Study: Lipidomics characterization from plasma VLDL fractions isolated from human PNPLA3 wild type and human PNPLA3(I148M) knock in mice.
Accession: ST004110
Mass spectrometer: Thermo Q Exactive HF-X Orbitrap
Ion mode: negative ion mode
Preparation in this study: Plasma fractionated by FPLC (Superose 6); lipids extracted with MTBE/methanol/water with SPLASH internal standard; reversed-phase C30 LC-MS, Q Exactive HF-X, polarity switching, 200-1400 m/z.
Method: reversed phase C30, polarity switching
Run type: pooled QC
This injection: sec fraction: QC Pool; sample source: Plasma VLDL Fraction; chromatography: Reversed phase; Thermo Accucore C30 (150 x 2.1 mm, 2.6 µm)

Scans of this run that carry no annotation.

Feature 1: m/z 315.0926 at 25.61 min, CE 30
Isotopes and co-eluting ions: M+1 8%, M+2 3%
mz,intensity
248.9731,3
225.1527,2
223.1242,2
223.1103,3
220.9154,1
168.9890,2
132.0241,1
122.8381,1
116.9331,2
113.0345,1
112.9845,100
93.8697,2
83.0740,1
68.9945,24

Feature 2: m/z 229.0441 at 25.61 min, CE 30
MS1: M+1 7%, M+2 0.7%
mz,intensity
182.9881,3
115.0502,1
112.9845,100
68.9945,26

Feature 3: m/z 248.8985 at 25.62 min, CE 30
mz,intensity
154.9729,100

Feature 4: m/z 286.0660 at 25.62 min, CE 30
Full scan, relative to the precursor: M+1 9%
mz,intensity
245.9699,3
225.1651,4
225.1545,4
197.1964,3
195.9127,5
183.9123,12
165.9016,3
158.1438,3
127.8691,7
112.9845,100
103.9292,3
102.1144,3
68.9944,22
53.9247,3

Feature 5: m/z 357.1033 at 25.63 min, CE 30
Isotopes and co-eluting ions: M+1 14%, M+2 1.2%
mz,intensity
248.9733,10
224.7977,1
174.9556,1
114.9352,7
112.9845,100
68.9945,23

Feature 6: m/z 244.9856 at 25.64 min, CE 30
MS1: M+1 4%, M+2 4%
mz,intensity
180.9887,100
118.9230,1
112.9845,3
63.0756,1

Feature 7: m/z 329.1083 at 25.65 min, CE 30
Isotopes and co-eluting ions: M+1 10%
mz,intensity
306.7895,3
225.1605,5
223.9216,3
222.9037,5
210.2420,3
208.9349,3
202.0711,4
154.9481,4
138.0414,4
112.9844,100
95.8614,3
72.0436,3
69.0879,3
68.9945,16
60.9986,3
57.9129,3

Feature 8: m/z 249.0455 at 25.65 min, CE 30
mz,intensity
154.9728,100
112.9845,81

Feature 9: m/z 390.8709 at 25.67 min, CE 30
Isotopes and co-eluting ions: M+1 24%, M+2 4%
mz,intensity
372.7097,33
310.3746,30
263.3108,43
225.1572,43
225.1467,36
222.1707,45
222.1535,100
218.0029,34
202.9279,63
165.9041,30
158.9381,42
115.9194,42

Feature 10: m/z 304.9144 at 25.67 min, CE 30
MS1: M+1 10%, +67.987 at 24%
mz,intensity
223.2799,6
223.2653,4
174.9554,100
158.9778,4
146.9603,25
112.9843,4
68.0193,3
60.9728,3
57.9102,3

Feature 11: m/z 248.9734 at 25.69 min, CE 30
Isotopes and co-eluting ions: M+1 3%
mz,intensity
248.9734,100
154.9732,1
112.9844,1

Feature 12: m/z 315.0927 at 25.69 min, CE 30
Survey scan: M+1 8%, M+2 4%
mz,intensity
248.9731,6
223.1260,3
223.1114,7
221.0614,2
176.0216,2
116.9334,7
112.9845,100
68.9945,24
63.9795,2
63.9446,2

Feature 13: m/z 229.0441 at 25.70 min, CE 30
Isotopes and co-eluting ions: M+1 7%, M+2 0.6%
mz,intensity
182.9881,4
112.9846,100
68.9945,27

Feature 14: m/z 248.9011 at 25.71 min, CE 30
mz,intensity
248.9011,92
154.9730,100

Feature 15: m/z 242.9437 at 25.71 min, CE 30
mz,intensity
215.1147,59
196.9734,2
187.1195,41
174.9554,100
170.0933,2
159.1244,9
148.9558,15
146.9603,38
144.0768,2
143.0148,2
133.8998,2
129.0662,3
115.0503,6
113.0346,5
112.9845,25
87.0551,10
68.9946,5
67.0349,2

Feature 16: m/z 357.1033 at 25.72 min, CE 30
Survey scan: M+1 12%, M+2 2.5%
mz,intensity
248.9734,7
225.1626,1
114.9350,5
113.0066,1
112.9845,100
68.9945,24

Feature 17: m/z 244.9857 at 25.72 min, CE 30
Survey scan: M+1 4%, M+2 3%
mz,intensity
222.8150,4
222.8022,2
180.9888,100
125.1114,1
112.9843,4
102.0998,1
77.9492,1
55.0138,1

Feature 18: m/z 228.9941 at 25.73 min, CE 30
mz,intensity
182.9881,4
112.9845,100
68.9945,26

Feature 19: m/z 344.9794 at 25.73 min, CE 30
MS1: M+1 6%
mz,intensity
299.0884,14
280.9828,100
225.1553,19
131.1526,17
78.9697,15
58.9892,15

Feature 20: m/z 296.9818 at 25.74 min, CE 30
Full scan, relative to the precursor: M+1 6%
mz,intensity
287.2012,2
176.1602,2
112.9845,100
104.1065,2
78.9199,2
68.9945,17
64.0064,2

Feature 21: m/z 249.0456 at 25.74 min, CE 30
mz,intensity
154.9728,96
112.9845,100

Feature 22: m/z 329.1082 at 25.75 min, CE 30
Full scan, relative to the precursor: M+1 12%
mz,intensity
308.8979,4
295.8963,4
226.2850,5
225.1677,4
222.9185,6
222.9007,10
167.1537,4
129.1000,4
112.9845,100
100.0476,4
68.9946,22
64.0261,5
54.9899,4

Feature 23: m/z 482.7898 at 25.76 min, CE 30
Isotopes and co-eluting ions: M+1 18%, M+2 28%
mz,intensity
417.9590,66
378.3629,63
364.2701,62
270.9019,60
231.8652,67
225.1559,100
224.8869,65
146.0539,59
145.0254,56
92.9187,65
63.9240,57
59.9514,63

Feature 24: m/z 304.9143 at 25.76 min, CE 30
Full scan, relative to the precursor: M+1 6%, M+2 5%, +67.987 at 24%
mz,intensity
248.9249,3
225.1536,3
223.2800,5
189.0075,2
174.9555,100
146.9603,24
118.9429,2
102.1178,2
62.9816,2

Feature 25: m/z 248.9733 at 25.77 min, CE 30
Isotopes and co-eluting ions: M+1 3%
mz,intensity
249.0045,1
248.9733,100
248.9495,1
248.9434,1

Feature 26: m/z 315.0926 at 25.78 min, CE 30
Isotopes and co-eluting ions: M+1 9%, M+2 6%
mz,intensity
262.2720,2
248.9732,12
225.1484,3
223.1162,6
145.8806,2
117.0310,3
116.9334,7
112.9844,100
84.9379,2
68.9945,22

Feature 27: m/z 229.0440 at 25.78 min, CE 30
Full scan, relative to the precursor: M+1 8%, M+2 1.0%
mz,intensity
182.9881,4
112.9845,100
68.9945,25

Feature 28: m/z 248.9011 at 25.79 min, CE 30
mz,intensity
154.9728,100

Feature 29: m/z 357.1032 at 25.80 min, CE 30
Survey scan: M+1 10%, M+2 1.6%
mz,intensity
248.9734,10
174.9555,1
114.9352,7
112.9845,100
68.9945,24

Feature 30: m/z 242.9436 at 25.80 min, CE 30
mz,intensity
225.1599,3
225.1496,4
215.1147,47
187.1194,35
174.9554,100
172.0728,2
171.1299,2
170.0929,3
163.1502,2
159.1243,9
148.9559,15
146.9603,41
144.0772,2
129.0660,4
115.0501,7
113.0345,5
112.9845,26
103.9056,2
87.0552,7
68.9945,7
58.0844,2
